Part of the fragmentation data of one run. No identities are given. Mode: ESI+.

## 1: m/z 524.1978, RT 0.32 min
<Mz>119.0491 123.0451 136.0762 137.0791 147.0441 165.0550 166.0588 182.0817 183.0850 273.0953 274.0983 275.1071</Mz>
<i>8.8 15.3 91.0 9.0 13.3 93.5 11.8 88.7 12.3 100.0 11.7 4.0</i>

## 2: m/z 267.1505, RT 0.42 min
<Mz>84.0825 86.0994 97.0290 111.0931 115.0502 128.9886 129.1030 130.1078 139.0874 167.0743 184.1108 209.0929 224.1761 226.1203</Mz>
<i>41.0 5.3 5.0 4.6 3.9 4.7 100.0 6.3 7.3 6.2 8.7 16.9 3.9 10.1</i>

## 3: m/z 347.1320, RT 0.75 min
<Mz>135.0700 206.1166 239.1387 259.0802 269.1470 347.1320</Mz>
<i>9.7 19.1 18.2 5.1 4.7 100.0</i>

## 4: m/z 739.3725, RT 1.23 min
<Mz>216.1231 251.1392 281.1493 309.1455 327.1535 449.2066 479.2134 497.2253 538.2510 550.2488 568.2625 655.3342 685.3375 686.3447</Mz>
<i>46.9 25.8 37.2 47.0 27.5 39.7 51.7 43.7 26.2 38.9 45.1 36.2 100.0 27.3</i>

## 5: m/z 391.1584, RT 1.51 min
<Mz>114.0933 150.0929 155.0878 182.1171 198.1131 199.1149 212.1275 216.1238 230.1377 307.1710 309.1800 355.1869 357.2058 391.1585</Mz>
<i>6.0 12.5 6.4 9.6 13.6 8.7 13.3 23.8 45.1 10.6 23.8 20.2 14.7 100.0</i>

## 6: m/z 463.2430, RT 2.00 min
<Mz>91.0563 119.0495 129.0678 129.1037 136.0761 137.0798 181.0980 215.1395 239.1507 240.1342 257.1260 299.1376 350.1866 367.2141</Mz>
<i>7.1 8.9 3.8 23.9 100.0 12.4 6.8 17.5 9.7 12.6 3.3 8.0 3.4 4.4</i>

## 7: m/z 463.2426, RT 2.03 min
<Mz>119.0496 128.0821 129.1018 136.0760 137.0808 146.0946 181.0981 215.1398 239.1129 239.1509 240.1323 292.1284 299.1396 343.2347</Mz>
<i>4.4 5.4 16.4 100.0 13.1 5.2 6.1 20.8 6.4 11.8 14.0 4.9 12.3 6.3</i>

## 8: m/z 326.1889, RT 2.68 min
<Mz>72.0817 84.0828 104.0524 129.1026 130.1063 142.1199 148.0620 155.1180 157.0974 199.1073 203.1254 216.1350 276.1562 315.2007</Mz>
<i>10.4 13.1 12.4 100.0 7.4 4.3 4.9 8.2 6.5 4.9 5.0 14.7 5.7 4.9</i>

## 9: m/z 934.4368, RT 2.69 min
<Mz>282.1448 429.1993 500.2357 599.2772 617.2784 670.3036 688.3162 689.3217 746.3542 747.3588 769.3741 787.3840 788.3878 934.4365</Mz>
<i>12.8 20.1 29.5 24.7 14.6 23.7 36.8 15.6 55.5 18.2 27.5 41.1 17.9 100.0</i>

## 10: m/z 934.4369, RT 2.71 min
<Mz>282.1449 429.1979 500.2356 599.2986 617.2764 652.2936 670.3052 688.3151 746.3569 747.3585 769.3732 787.3854 788.3874 934.4363</Mz>
<i>19.6 29.0 37.6 30.7 22.5 20.8 30.1 45.3 68.1 24.5 26.9 40.5 21.4 100.0</i>

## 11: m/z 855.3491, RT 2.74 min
<Mz>187.1432 217.1189 327.1295 425.1084 513.2658 523.2513 541.2629 542.2634 543.2456 611.2434 639.2384 640.2419 757.3740 855.3462</Mz>
<i>23.0 72.9 46.8 19.4 26.2 25.5 96.9 34.3 27.2 18.7 100.0 38.2 29.3 72.1</i>

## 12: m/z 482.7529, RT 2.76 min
<Mz>70.0686 130.0497 136.0765 147.0772 181.0964 227.1033 237.1241 244.1293 245.1312 246.1335 255.1325 308.1630 377.2191 425.2393</Mz>
<i>14.9 15.1 11.9 44.6 16.3 15.0 14.9 100.0 14.4 19.0 11.4 13.3 14.6 11.4</i>

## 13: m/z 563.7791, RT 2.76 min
<Mz>70.0666 130.0486 136.0757 147.0770 153.1050 181.0959 227.1029 233.1282 244.1299 245.1311 246.1327 280.1661 290.1531 377.2197</Mz>
<i>7.1 4.3 5.6 27.4 4.7 5.0 9.8 5.7 100.0 17.5 6.8 10.4 4.5 11.4</i>

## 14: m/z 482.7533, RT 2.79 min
<Mz>70.0677 84.0826 130.0494 136.0753 147.0766 153.1016 181.0968 227.1028 233.1289 244.1294 245.1342 280.1644 377.2186 425.2374</Mz>
<i>19.8 11.2 21.0 19.2 57.9 10.5 13.3 28.5 18.0 100.0 15.9 19.2 17.3 13.2</i>

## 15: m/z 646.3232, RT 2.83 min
<Mz>172.1082 175.1184 212.1038 226.1161 244.0929 294.1535 311.1832 340.1617 357.1756 411.1992 527.2939 528.2937 644.0052 644.3733</Mz>
<i>6.9 11.6 7.1 8.0 21.7 8.2 8.3 6.3 7.4 14.0 39.9 13.1 8.3 100.0</i>

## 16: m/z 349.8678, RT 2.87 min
<Mz>72.0831 84.0825 104.0532 129.1030 130.1061 155.1181 157.0973 183.1482 189.0700 198.1236 201.0861 216.1346 315.2024 347.1937</Mz>
<i>11.9 15.9 12.1 100.0 7.9 11.2 4.5 3.8 5.5 6.5 6.1 20.2 5.3 5.9</i>

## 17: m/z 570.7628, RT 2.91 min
<Mz>110.0728 213.0866 215.1387 217.0847 217.1192 218.1191 230.1137 239.1118 243.1358 362.1817 455.1884 465.1726 483.1828 568.2733</Mz>
<i>32.2 10.2 47.6 8.9 89.7 10.4 100.0 9.5 26.5 10.8 17.2 10.2 41.8 9.0</i>

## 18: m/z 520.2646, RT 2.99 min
<Mz>129.1029 136.0757 137.0793 146.0599 146.0934 181.0972 191.0809 215.1402 233.0912 239.1516 240.1339 250.1180 292.1335 343.2357</Mz>
<i>54.2 100.0 17.6 26.1 12.4 12.1 18.4 45.7 26.5 21.3 27.5 74.5 13.0 21.1</i>

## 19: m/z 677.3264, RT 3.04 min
<Mz>187.1082 187.1446 215.1389 217.0825 247.1290 316.1507 316.1850 413.2027 431.2129 463.2034 502.2882 512.2726 530.2815 677.3358</Mz>
<i>14.5 100.0 80.9 42.1 36.7 29.5 17.8 22.8 60.2 24.1 20.1 18.9 30.9 27.4</i>

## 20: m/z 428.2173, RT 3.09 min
<Mz>101.0724 110.0720 155.0936 166.0612 217.1190 235.1196 252.0798 266.1252 269.1068 302.1449 324.6555 363.1795 380.1700 397.1661</Mz>
<i>22.3 79.9 32.4 23.2 41.1 34.6 24.3 51.4 100.0 45.9 25.2 40.5 63.0 61.9</i>

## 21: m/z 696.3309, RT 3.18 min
<Mz>148.0609 171.1121 187.1445 199.1088 215.1390 231.1002 249.1078 282.1456 345.1413 369.1769 447.2069 448.2119 559.2732 696.3364</Mz>
<i>19.5 32.7 100.0 27.1 48.1 17.8 65.5 28.7 22.6 19.6 87.4 18.5 22.8 37.5</i>

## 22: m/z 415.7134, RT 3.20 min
<Mz>84.0463 183.1245 200.1029 200.1507 201.0872 213.0874 227.1138 255.1093 272.1357 273.1384 315.1770 375.1807 403.1753 404.1791</Mz>
<i>10.0 10.6 19.3 11.0 14.0 10.5 13.1 21.7 100.0 12.0 59.5 41.2 62.3 12.3</i>

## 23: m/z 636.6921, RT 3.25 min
<Mz>86.0976 129.1026 133.0614 157.1335 181.0975 185.1284 199.1087 226.1553 246.1454 444.2442 583.8114 584.3124 626.3528 626.8582</Mz>
<i>41.0 19.8 73.8 100.0 24.5 22.9 21.8 16.9 29.9 22.1 35.1 24.6 19.9 16.7</i>

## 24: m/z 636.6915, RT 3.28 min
<Mz>86.0978 129.1029 133.0613 157.1334 171.1131 181.0978 185.1295 199.1073 226.1552 246.1440 444.2441 583.8149 584.3135 626.3554</Mz>
<i>41.2 19.0 69.5 100.0 20.7 19.7 27.9 19.5 16.0 23.9 26.3 35.9 26.1 18.1</i>

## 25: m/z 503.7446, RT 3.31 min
<Mz>70.0679 129.1022 130.0498 147.0760 157.0971 173.1287 185.0918 323.1703 369.1745 411.7003 412.1976 437.2360 460.2319 460.7277</Mz>
<i>25.2 16.5 25.1 21.4 100.0 11.9 28.4 12.3 14.7 15.6 12.8 9.3 17.2 20.8</i>

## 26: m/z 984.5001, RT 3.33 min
<Mz>157.0978 185.0925 324.1548 411.1868 437.2390 496.2776 524.2729 638.3135 739.3593 820.4196 838.4281 839.4289 967.4842 984.4993</Mz>
<i>10.0 9.9 5.9 13.0 7.3 5.0 15.1 8.0 8.3 5.5 19.8 9.5 4.4 100.0</i>

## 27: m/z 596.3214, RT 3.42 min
<Mz>70.0672 130.0513 147.0767 227.1023 244.1291 245.1328 307.1283 440.2489</Mz>
<i>3.6 4.3 23.2 7.0 100.0 13.8 4.6 3.5</i>

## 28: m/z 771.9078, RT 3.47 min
<Mz>84.0829 129.1033 147.0778 183.1505 227.1051 233.1290 244.1281 281.1983 299.2078 300.2097 326.1719 532.2417 769.3248 771.9057</Mz>
<i>17.0 35.7 25.7 29.6 13.3 20.0 31.1 22.8 65.4 15.4 15.1 18.9 13.9 100.0</i>

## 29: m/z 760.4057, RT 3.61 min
<Mz>147.0771 185.1294 187.1454 216.0994 244.1282 245.1304 246.1384 652.3676 664.7009 712.3127 712.8140 713.3228 733.3896 733.8623</Mz>
<i>27.1 7.3 16.6 5.6 100.0 21.2 5.9 7.7 7.4 22.8 7.0 7.4 7.4 7.6</i>

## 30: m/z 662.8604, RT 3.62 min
<Mz>141.0652 158.0922 183.1484 186.0863 187.0893 211.1426 226.1175 267.1443 268.1283 285.1540 286.1566 312.1903 520.7869 521.2888</Mz>
<i>13.1 70.6 34.1 100.0 8.4 24.0 17.1 6.2 13.7 61.3 9.3 21.8 28.8 15.8</i>

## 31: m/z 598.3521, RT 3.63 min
<Mz>70.0665 86.0973 101.0728 130.0494 147.0758 216.1348 217.1170 227.1028 242.1466 244.1278 245.1297 311.1700 314.1699 416.2117</Mz>
<i>5.6 6.7 5.8 8.4 34.5 5.0 12.8 9.0 5.7 100.0 13.1 6.1 13.3 5.5</i>

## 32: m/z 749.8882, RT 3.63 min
<Mz>86.0973 133.0603 136.0757 169.1327 246.1436 268.1645 280.1156 377.1461 381.2455 600.3051 707.8689 708.3687 722.8733 723.3737</Mz>
<i>46.7 68.1 72.3 56.9 100.0 59.1 55.9 40.0 42.9 43.5 58.5 63.0 86.9 84.2</i>

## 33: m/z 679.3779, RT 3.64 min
<Mz>86.0975 129.1020 130.0493 147.0751 169.1338 198.1249 226.1168 227.1026 244.1277 245.1314 291.1320 354.2157 524.3182 637.3539</Mz>
<i>4.3 5.9 4.5 17.5 4.7 4.8 4.6 6.3 100.0 12.0 5.3 4.4 5.4 4.7</i>

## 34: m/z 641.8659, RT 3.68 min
<Mz>86.0970 129.1014 130.0493 147.0755 173.1275 201.1218 216.0961 216.1328 227.1008 244.1270 245.1299 503.2432</Mz>
<i>3.1 3.7 4.9 24.5 14.8 8.5 5.1 4.0 7.4 100.0 12.4 3.5</i>

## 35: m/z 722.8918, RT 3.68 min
<Mz>147.0748 227.0983 244.1273 245.1304 251.1384 281.1497 299.1572 440.2469 695.8752 696.3808</Mz>
<i>13.8 4.3 100.0 11.6 4.2 4.4 3.3 3.9 4.6 3.1</i>

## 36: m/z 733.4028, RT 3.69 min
<Mz>86.0963 147.0754 159.1117 173.1271 187.1059 201.1221 234.1063 300.1891 347.1897 369.2107 387.2205 434.2226 482.2934 500.3080</Mz>
<i>22.4 36.2 55.7 29.3 90.5 44.7 70.3 52.3 24.0 100.0 75.7 24.7 44.8 18.0</i>

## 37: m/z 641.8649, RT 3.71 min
<Mz>86.0963 129.0997 130.0487 147.0757 173.1263 227.1004 244.1262 245.1294 330.6734 394.7017 395.2049 409.7061 410.2106 516.7905</Mz>
<i>6.7 5.8 6.2 30.0 16.7 7.3 100.0 16.9 6.6 10.1 6.3 6.9 7.3 8.2</i>

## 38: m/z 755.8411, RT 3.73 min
<Mz>130.0490 136.0741 137.0763 147.0743 227.1098 244.1337 250.1160 293.1104 310.1359 407.1982 519.7493 591.2805 601.2744 601.7811</Mz>
<i>24.5 100.0 12.1 55.9 11.9 13.8 7.6 9.2 55.6 10.7 7.6 8.7 18.2 12.1</i>

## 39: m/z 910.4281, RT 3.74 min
<Mz>197.1256 328.2189 329.2232 400.1448 457.2569 499.1753 511.1755 529.1860 530.1885 547.1964 826.3844 856.3951 857.4005 910.4286</Mz>
<i>24.6 100.0 20.9 29.0 28.1 37.5 20.3 67.9 21.3 16.2 22.1 53.0 29.6 18.9</i>

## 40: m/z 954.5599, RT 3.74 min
<Mz>227.0998 245.1090 297.1536 326.1656 327.2086 397.2161 414.2419 500.3000 605.3420 693.3581 718.3366 841.4764 846.8949 954.5595</Mz>
<i>0.5 0.5 0.7 0.7 1.2 0.6 1.5 0.5 0.9 0.6 1.0 0.6 0.6 100.0</i>

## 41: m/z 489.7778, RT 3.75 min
<Mz>86.0958 129.1003 130.0489 147.0749 227.1023 244.1261 245.1263 327.1628 398.2359 408.2201 424.2125 426.2275 427.2340 432.2313</Mz>
<i>8.2 45.4 19.0 61.8 17.8 100.0 12.3 16.1 21.5 23.7 12.0 38.8 13.4 8.3</i>

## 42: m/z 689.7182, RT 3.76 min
<Mz>70.0665 129.1013 130.0478 147.0741 173.1265 198.1212 201.1216 226.1160 244.1259 245.1301 354.2087 425.2474 504.2402 524.3126</Mz>
<i>7.4 9.0 7.1 25.2 28.5 6.9 10.5 14.3 100.0 12.7 9.8 9.0 7.7 11.1</i>

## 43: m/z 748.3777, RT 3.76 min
<Mz>136.0740 169.1310 181.0942 197.1255 231.1671 258.1061 275.0988 280.1624 292.1252 328.2192 329.2230 421.1656 457.2591 748.3755</Mz>
<i>38.6 43.9 23.7 47.4 18.4 9.1 9.3 11.6 56.0 100.0 15.4 33.4 20.4 16.6</i>

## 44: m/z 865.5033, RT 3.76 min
<Mz>240.1308 268.1618 311.1696 353.2133 381.2454 424.2489 436.2516 507.2872 592.3765 620.3678 621.3687 733.4489 734.4528 865.5026</Mz>
<i>8.2 14.2 7.0 8.9 13.1 7.2 9.2 18.7 11.5 28.2 9.4 20.6 9.6 100.0</i>

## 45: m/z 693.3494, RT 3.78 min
<Mz>129.1009 132.1006 229.0981 239.1467 240.1313 243.1068 243.1300 368.1888 369.1747 371.1873 372.1474 386.1992 399.1971 693.3510</Mz>
<i>98.6 41.3 70.3 68.7 82.9 93.4 93.0 41.3 53.1 49.3 45.4 100.0 59.7 61.1</i>

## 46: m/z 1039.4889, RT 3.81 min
<Mz>312.1879 410.1862 444.2388 523.2669 545.2859 624.3151 739.3387 740.3470 755.4164 874.4246 985.4613 1021.4760 1022.4810 1039.4865</Mz>
<i>31.3 48.2 49.7 37.2 32.6 29.8 55.0 28.4 63.2 29.0 41.2 100.0 52.5 51.6</i>

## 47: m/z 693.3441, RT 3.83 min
<Mz>86.0955 129.1015 136.0737 165.0529 182.0777 227.1107 233.0872 240.1318 244.1353 250.1160 345.1410 407.1994 591.2791 601.2748</Mz>
<i>7.5 8.0 100.0 10.5 10.4 16.0 9.7 7.6 8.7 19.2 17.4 11.9 8.2 10.3</i>

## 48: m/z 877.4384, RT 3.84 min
<Mz>201.1211 215.1364 284.1564 302.1670 397.2389 415.2488 431.2067 463.1966 516.2959 613.3110 631.3196 712.3759 730.3875 877.4375</Mz>
<i>40.4 36.9 80.8 100.0 60.9 34.6 32.6 33.2 36.1 33.4 57.2 34.1 45.8 78.5</i>

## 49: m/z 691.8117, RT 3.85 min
<Mz>86.0969 130.0473 136.0741 143.1162 147.0742 182.0790 227.1105 244.1376 250.1163 345.1402 407.1955 527.2875 591.2865 601.2740</Mz>
<i>11.5 13.2 100.0 9.6 15.6 11.5 18.6 12.2 18.2 15.8 10.7 16.4 12.5 11.2</i>

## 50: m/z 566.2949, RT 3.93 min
<Mz>148.0618 155.0818 247.1307 284.1257 306.1463 318.1461 326.1715 336.1570 354.1684 397.2098 405.2165 417.2144 435.2261 453.2364</Mz>
<i>79.2 29.1 67.3 100.0 74.8 27.5 28.2 84.8 65.0 48.1 77.8 26.4 64.5 34.3</i>

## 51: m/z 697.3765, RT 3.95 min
<Mz>86.0977 175.1194 201.1239 229.1171 387.2703 477.7898 491.7853 534.3337 590.8743 628.4174 648.3882 648.8890 649.3939 697.3767</Mz>
<i>12.1 22.8 56.8 21.3 15.0 14.3 18.9 19.3 19.7 13.9 100.0 72.8 26.1 66.4</i>

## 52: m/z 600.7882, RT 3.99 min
<Mz>146.0591 159.0912 183.1488 188.0711 189.0737 205.0972 211.1442 246.1326 294.1442 312.1519 318.1815 415.2340 540.2474 570.2578</Mz>
<i>16.7 25.7 16.8 100.0 12.2 41.1 13.1 9.3 8.1 6.4 8.8 15.2 7.8 7.2</i>

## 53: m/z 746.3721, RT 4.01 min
<Mz>129.1021 136.0760 187.1076 233.1279 261.1239 264.1228 282.1317 311.1762 341.1848 359.1965 387.1895 424.1885 623.3145 704.3533</Mz>
<i>82.6 39.0 100.0 86.6 93.9 84.4 34.4 60.9 49.2 90.9 37.9 52.5 43.7 35.4</i>

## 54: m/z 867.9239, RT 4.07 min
<Mz>129.1025 187.1076 233.1284 243.1084 261.1224 321.1192 351.1300 369.1404 390.1772 424.1864 468.1870 498.1982 840.4067 840.9081</Mz>
<i>96.8 80.5 51.5 100.0 67.9 54.5 64.1 52.0 87.5 56.0 50.4 58.6 56.9 60.0</i>

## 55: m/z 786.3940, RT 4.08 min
<Mz>129.1022 132.0766 187.1072 226.0814 233.1275 243.1077 261.1222 373.1494 390.1755 391.1788 424.1848 495.2209 503.2583 623.3160</Mz>
<i>14.5 27.4 20.3 23.3 23.7 100.0 34.2 12.7 71.5 17.1 24.1 15.4 14.4 15.5</i>

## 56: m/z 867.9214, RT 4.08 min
<Mz>129.1018 187.1074 233.1272 243.1078 261.1221 321.1179 351.1281 369.1388 390.1746 424.1842 495.2216 498.1968 840.4035 840.9055</Mz>
<i>100.0 96.8 52.8 67.7 80.4 62.6 75.0 65.1 57.9 62.5 54.9 65.8 57.7 67.6</i>

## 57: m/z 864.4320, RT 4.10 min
<Mz>129.1018 187.1073 233.1265 244.1281 261.1223 321.1172 333.1189 351.1288 369.1401 424.1832 468.1843 498.1963 623.3144 840.4045</Mz>
<i>100.0 84.8 65.8 55.4 80.1 58.8 54.0 64.6 61.3 56.1 51.4 68.0 49.1 60.3</i>

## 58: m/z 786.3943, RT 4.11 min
<Mz>129.1025 132.0768 187.1069 226.0816 233.1278 243.1081 244.1254 261.1227 373.1494 390.1759 391.1787 424.1852 495.2206 623.3145</Mz>
<i>16.1 27.6 18.5 21.3 22.7 100.0 21.8 32.7 12.7 64.9 14.9 20.9 16.5 14.2</i>

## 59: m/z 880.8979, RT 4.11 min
<Mz>212.1022 235.0919 257.1339 331.1222 349.1324 534.2151 605.2047 605.2547 622.2302 690.3459 718.3361 719.3414 832.3647 833.3666</Mz>
<i>25.1 42.1 27.7 27.0 34.3 30.5 24.7 46.0 60.7 33.1 100.0 43.2 56.6 26.8</i>

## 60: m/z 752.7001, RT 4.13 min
<Mz>120.0810 147.0757 244.1283 245.1312 274.1193 278.1498 296.1605 341.1815 342.1850 395.2279 516.7249 621.7958 622.2971 670.2781</Mz>
<i>21.2 14.4 62.8 12.7 8.7 14.5 13.1 100.0 20.1 14.0 14.6 9.6 8.9 13.0</i>

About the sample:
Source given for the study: food metagenome
Acquired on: maXis
Preparation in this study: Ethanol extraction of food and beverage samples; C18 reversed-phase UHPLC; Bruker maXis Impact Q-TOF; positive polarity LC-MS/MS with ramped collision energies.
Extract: ethanol
Material: food and beverage
Method: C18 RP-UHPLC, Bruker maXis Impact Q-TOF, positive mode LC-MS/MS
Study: Global Foodomics dataset 3500
